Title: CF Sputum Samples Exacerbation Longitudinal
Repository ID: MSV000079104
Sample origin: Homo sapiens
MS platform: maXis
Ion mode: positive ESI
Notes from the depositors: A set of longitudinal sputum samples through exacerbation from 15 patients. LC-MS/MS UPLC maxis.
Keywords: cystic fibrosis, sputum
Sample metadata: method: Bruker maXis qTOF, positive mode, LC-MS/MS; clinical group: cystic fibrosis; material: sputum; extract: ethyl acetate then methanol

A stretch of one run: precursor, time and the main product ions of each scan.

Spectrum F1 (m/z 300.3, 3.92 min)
m/z, Height
140.1, 100
150.1, 43
166.0, 46
201.0, 40
206.0, 37
222.9, 39
240.4, 38
263.7, 43
269.9, 45
270.9, 39

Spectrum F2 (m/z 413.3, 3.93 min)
m/z, Height
133.1, 43
277.6, 41
288.9, 40
314.9, 53
316.9, 45
320.9, 46
334.9, 100
352.9, 59
370.9, 76
388.9, 54

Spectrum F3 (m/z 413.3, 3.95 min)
m/z, Height
134.9, 34
274.9, 39
292.2, 41
314.9, 45
344.1, 36
352.9, 48
368.9, 42
370.9, 100
388.9, 44
397.9, 34

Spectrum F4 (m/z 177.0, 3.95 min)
m/z, Height
99.0, 32
109.0, 33
139.0, 51
139.0, 32
141.0, 82
142.9, 36
145.0, 36
157.0, 100
175.0, 59
177.0, 35

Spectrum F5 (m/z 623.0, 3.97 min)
m/z, Height
189.0, 16
310.2, 17
400.3, 16
467.9, 16
483.8, 16
510.8, 15
545.5, 21
552.8, 16
622.9, 15
623.0, 100

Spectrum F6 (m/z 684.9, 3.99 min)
m/z, Height
173.1, 99
187.1, 56
200.1, 40
201.1, 100
386.2, 43
508.8, 61
529.3, 45
549.8, 42
559.3, 44
628.4, 42

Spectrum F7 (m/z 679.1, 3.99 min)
m/z, Height
199.2, 35
234.1, 100
262.2, 39
283.1, 41
470.3, 38
539.9, 39
544.3, 35
562.5, 50
595.3, 36
614.9, 37

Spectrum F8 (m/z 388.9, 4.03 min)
m/z, Height
149.0, 100
216.0, 33
280.9, 40
288.2, 31
308.5, 33
325.9, 33
328.5, 51
342.9, 31
358.9, 31
370.9, 44

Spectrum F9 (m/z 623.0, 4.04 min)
m/z, Height
110.1, 60
173.1, 36
233.2, 36
308.9, 37
342.7, 36
428.8, 70
523.8, 38
540.0, 92
540.1, 43
623.0, 100

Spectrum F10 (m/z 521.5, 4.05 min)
m/z, Height
395.5, 68
405.5, 36
424.5, 61
442.5, 89
451.5, 72
458.3, 40
498.5, 100
498.7, 38
507.5, 38
508.0, 47

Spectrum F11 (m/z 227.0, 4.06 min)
m/z, Height
108.9, 57
121.0, 100
123.0, 69
157.0, 60
169.9, 85
175.0, 75
177.0, 84
184.4, 62
199.0, 68
227.0, 63

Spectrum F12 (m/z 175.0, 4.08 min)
m/z, Height
116.0, 26
121.0, 29
123.0, 23
134.0, 29
134.5, 32
134.9, 49
135.0, 23
157.0, 100
158.0, 33
175.0, 93

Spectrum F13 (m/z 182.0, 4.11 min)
m/z, Height
116.0, 84
116.9, 58
123.0, 53
134.0, 68
134.9, 52
141.0, 94
143.0, 100
146.0, 39
159.0, 79
164.0, 44

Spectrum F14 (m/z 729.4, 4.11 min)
m/z, Height
210.1, 47
234.1, 58
260.1, 53
382.1, 50
429.7, 58
467.4, 50
517.8, 56
609.3, 48
637.8, 100
727.4, 60

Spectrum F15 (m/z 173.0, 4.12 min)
m/z, Height
107.0, 33
121.0, 42
124.6, 34
125.0, 52
134.0, 69
134.9, 58
143.0, 100
152.5, 32
157.0, 85
171.0, 34

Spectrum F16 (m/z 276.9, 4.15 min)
m/z, Height
134.9, 71
153.0, 58
194.9, 37
216.9, 45
221.9, 41
228.9, 38
230.9, 47
235.0, 100
236.9, 48
256.0, 38

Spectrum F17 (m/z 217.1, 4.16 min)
m/z, Height
98.0, 55
127.8, 50
148.1, 61
156.0, 50
171.0, 52
174.9, 52
198.0, 87
200.9, 99
201.9, 100
212.9, 54

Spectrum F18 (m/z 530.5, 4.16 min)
m/z, Height
393.9, 53
417.8, 55
424.5, 53
435.9, 55
436.2, 55
443.8, 68
450.8, 100
472.9, 52
498.5, 56
507.8, 52

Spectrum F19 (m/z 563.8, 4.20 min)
m/z, Height
351.7, 71
352.2, 61
370.9, 71
379.2, 59
388.9, 56
388.9, 70
473.3, 50
498.5, 100
499.0, 84
516.5, 49

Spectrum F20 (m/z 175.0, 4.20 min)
m/z, Height
121.0, 20
123.9, 20
134.0, 26
135.0, 21
139.0, 39
155.0, 24
157.0, 34
164.0, 21
167.0, 35
175.0, 100

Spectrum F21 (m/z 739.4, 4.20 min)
m/z, Height
159.1, 43
279.1, 35
544.8, 39
624.7, 36
629.3, 34
631.8, 39
632.8, 44
640.7, 34
644.0, 100
696.7, 36

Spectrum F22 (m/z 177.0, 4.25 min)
m/z, Height
116.9, 41
120.9, 36
121.0, 36
123.0, 81
123.0, 39
126.5, 44
134.9, 100
139.0, 58
175.0, 73
177.0, 82

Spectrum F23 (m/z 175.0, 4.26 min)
m/z, Height
89.0, 44
99.0, 48
107.9, 46
123.0, 76
134.9, 54
139.0, 71
143.0, 64
157.0, 100
159.0, 63
175.0, 65

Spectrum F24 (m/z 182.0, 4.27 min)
m/z, Height
101.0, 36
102.0, 77
107.0, 43
127.9, 42
134.9, 100
146.0, 41
153.0, 36
157.0, 36
164.0, 37
177.0, 63

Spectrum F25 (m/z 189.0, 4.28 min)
m/z, Height
116.9, 97
131.9, 59
132.1, 58
134.9, 61
139.0, 49
141.0, 100
144.9, 61
146.1, 62
150.9, 54
167.5, 58

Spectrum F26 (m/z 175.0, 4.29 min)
m/z, Height
99.0, 44
134.0, 47
134.0, 45
134.9, 47
136.0, 53
138.0, 53
139.0, 55
157.0, 100
159.0, 67
175.0, 85

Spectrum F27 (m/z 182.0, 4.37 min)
m/z, Height
97.5, 47
102.0, 39
116.9, 41
121.0, 38
122.9, 64
135.0, 38
141.0, 100
143.0, 41
153.0, 44
159.0, 47

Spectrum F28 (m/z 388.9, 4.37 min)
m/z, Height
145.1, 61
200.9, 100
251.0, 65
295.5, 62
300.4, 59
319.9, 60
323.4, 60
327.9, 64
329.9, 85
331.0, 66

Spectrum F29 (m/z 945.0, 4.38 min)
m/z, Height
147.1, 61
187.1, 54
229.9, 100
765.1, 64
768.7, 61
771.2, 69
806.8, 60
929.2, 55
945.0, 96
945.1, 55

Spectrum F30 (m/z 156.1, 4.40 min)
m/z, Height
89.0, 52
98.0, 100
111.0, 43
116.9, 76
120.9, 44
125.0, 91
134.0, 83
134.9, 63
143.0, 50
143.0, 44

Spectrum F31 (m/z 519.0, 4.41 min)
m/z, Height
330.5, 31
348.5, 36
395.5, 61
406.2, 33
414.9, 34
442.5, 32
450.8, 33
451.5, 83
498.5, 100
507.5, 33

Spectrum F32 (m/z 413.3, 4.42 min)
m/z, Height
231.4, 38
292.9, 45
307.9, 44
314.9, 53
315.5, 38
349.4, 41
352.9, 45
368.9, 81
370.9, 100
371.9, 56

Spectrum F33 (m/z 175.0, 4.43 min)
m/z, Height
123.0, 51
132.0, 29
134.0, 60
136.8, 31
139.0, 63
143.0, 35
154.0, 40
157.0, 77
159.0, 31
175.0, 100

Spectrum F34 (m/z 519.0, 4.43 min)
m/z, Height
370.7, 42
400.2, 48
424.5, 51
432.2, 56
433.8, 45
442.5, 52
451.5, 100
498.5, 68
507.5, 63
519.2, 49

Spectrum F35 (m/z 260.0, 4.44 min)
m/z, Height
108.0, 18
126.0, 19
134.0, 26
134.9, 28
175.0, 17
200.9, 52
218.9, 25
234.9, 50
237.0, 100
255.0, 19

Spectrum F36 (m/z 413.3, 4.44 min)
m/z, Height
271.9, 43
274.9, 63
312.9, 44
316.9, 44
336.9, 43
340.6, 42
352.9, 65
354.9, 52
356.9, 43
370.9, 100

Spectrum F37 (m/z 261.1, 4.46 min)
m/z, Height
98.0, 46
175.4, 32
184.9, 33
200.9, 41
218.9, 59
231.4, 35
236.9, 100
239.0, 42
241.0, 36
255.0, 36

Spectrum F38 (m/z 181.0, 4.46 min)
m/z, Height
100.9, 32
105.9, 30
122.9, 52
132.1, 26
134.9, 76
141.0, 46
163.0, 35
174.0, 26
175.0, 31
177.0, 100

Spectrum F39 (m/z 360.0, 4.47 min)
m/z, Height
260.9, 46
301.4, 53
302.9, 59
304.6, 48
309.4, 46
312.9, 100
314.9, 46
320.9, 92
335.9, 45
338.9, 50

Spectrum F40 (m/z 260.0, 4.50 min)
m/z, Height
102.0, 37
163.9, 32
198.9, 61
200.9, 57
212.9, 36
218.9, 31
234.9, 36
236.9, 100
253.0, 36
255.0, 43

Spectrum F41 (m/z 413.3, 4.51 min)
m/z, Height
282.9, 32
300.9, 33
334.9, 41
335.1, 30
335.4, 34
352.9, 45
370.9, 100
372.9, 42
390.9, 30
413.3, 55

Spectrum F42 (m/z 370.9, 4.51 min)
m/z, Height
231.0, 66
250.9, 62
276.5, 61
300.9, 72
301.1, 61
301.9, 100
309.0, 63
313.5, 71
323.9, 63
335.4, 64

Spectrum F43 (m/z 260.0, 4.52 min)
m/z, Height
111.0, 23
126.0, 20
143.0, 22
200.9, 60
214.9, 20
218.9, 100
224.5, 22
234.9, 28
237.0, 73
254.0, 21

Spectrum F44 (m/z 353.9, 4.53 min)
m/z, Height
230.9, 67
242.9, 61
260.9, 100
261.9, 52
264.9, 52
269.9, 48
289.4, 51
297.9, 53
312.9, 60
341.2, 50

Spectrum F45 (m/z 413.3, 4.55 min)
m/z, Height
305.9, 57
310.9, 87
332.9, 61
334.9, 55
336.9, 68
352.9, 73
354.9, 55
368.9, 88
370.9, 93
372.9, 100

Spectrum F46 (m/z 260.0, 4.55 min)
m/z, Height
122.0, 49
198.9, 56
200.9, 100
201.9, 57
218.9, 65
230.9, 64
236.9, 85
238.0, 76
253.0, 60
255.0, 48

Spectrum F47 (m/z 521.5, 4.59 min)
m/z, Height
179.1, 38
390.7, 35
395.5, 66
442.5, 55
451.5, 100
498.5, 47
507.5, 73
508.0, 46
521.3, 56
521.8, 62

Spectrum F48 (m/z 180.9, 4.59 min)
m/z, Height
111.0, 53
132.9, 46
140.0, 44
141.0, 44
153.0, 77
156.5, 52
159.0, 71
160.0, 75
168.9, 48
177.0, 100

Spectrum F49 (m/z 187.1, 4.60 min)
m/z, Height
98.0, 53
98.0, 53
111.0, 52
135.0, 52
143.5, 100
144.0, 54
148.1, 53
159.0, 53
162.0, 52
171.0, 78

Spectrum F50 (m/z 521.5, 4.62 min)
m/z, Height
348.2, 52
395.1, 49
424.5, 52
442.0, 45
444.9, 48
451.5, 90
498.5, 100
499.5, 45
507.5, 48
521.3, 48

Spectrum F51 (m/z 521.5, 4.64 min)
m/z, Height
334.2, 60
386.5, 63
386.5, 60
395.5, 100
407.0, 72
432.9, 64
442.5, 78
498.5, 92
499.0, 64
507.5, 90

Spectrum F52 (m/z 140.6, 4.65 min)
m/z, Height
96.0, 46
100.0, 43
116.0, 25
116.9, 54
125.0, 20
134.2, 22
134.9, 100
135.9, 16
138.0, 48
141.0, 46

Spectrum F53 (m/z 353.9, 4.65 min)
m/z, Height
214.9, 50
216.9, 50
244.9, 52
249.0, 55
287.0, 54
290.9, 57
294.9, 52
301.9, 56
308.9, 65
312.9, 100

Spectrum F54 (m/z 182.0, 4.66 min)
m/z, Height
100.9, 39
116.0, 51
121.0, 44
134.0, 67
137.0, 37
137.0, 40
143.0, 43
153.0, 38
176.9, 38
177.0, 100

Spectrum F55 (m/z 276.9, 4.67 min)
m/z, Height
134.9, 55
165.9, 45
167.9, 36
181.0, 100
200.0, 40
216.9, 37
235.0, 41
261.9, 41
267.9, 37
274.9, 38

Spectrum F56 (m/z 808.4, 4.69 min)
m/z, Height
229.2, 100
230.2, 49
244.1, 52
287.2, 62
375.1, 52
637.8, 49
703.2, 51
711.7, 51
808.4, 60
808.4, 56

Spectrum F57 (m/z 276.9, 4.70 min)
m/z, Height
134.9, 78
162.9, 74
177.4, 57
180.9, 82
185.9, 60
186.9, 58
194.9, 77
198.9, 100
211.9, 63
235.0, 73

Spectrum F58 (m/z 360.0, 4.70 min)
m/z, Height
290.9, 58
296.9, 48
298.9, 45
313.5, 41
320.9, 100
326.1, 41
328.9, 42
330.4, 41
337.2, 46
338.9, 64

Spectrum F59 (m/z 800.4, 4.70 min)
m/z, Height
229.2, 100
287.7, 15
410.2, 15
486.2, 33
508.2, 21
616.3, 16
644.0, 20
677.9, 20
687.9, 17
731.5, 17

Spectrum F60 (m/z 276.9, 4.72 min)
m/z, Height
102.0, 58
134.9, 100
168.9, 36
198.9, 59
202.9, 37
203.9, 34
212.0, 32
218.9, 34
230.9, 91
236.9, 54
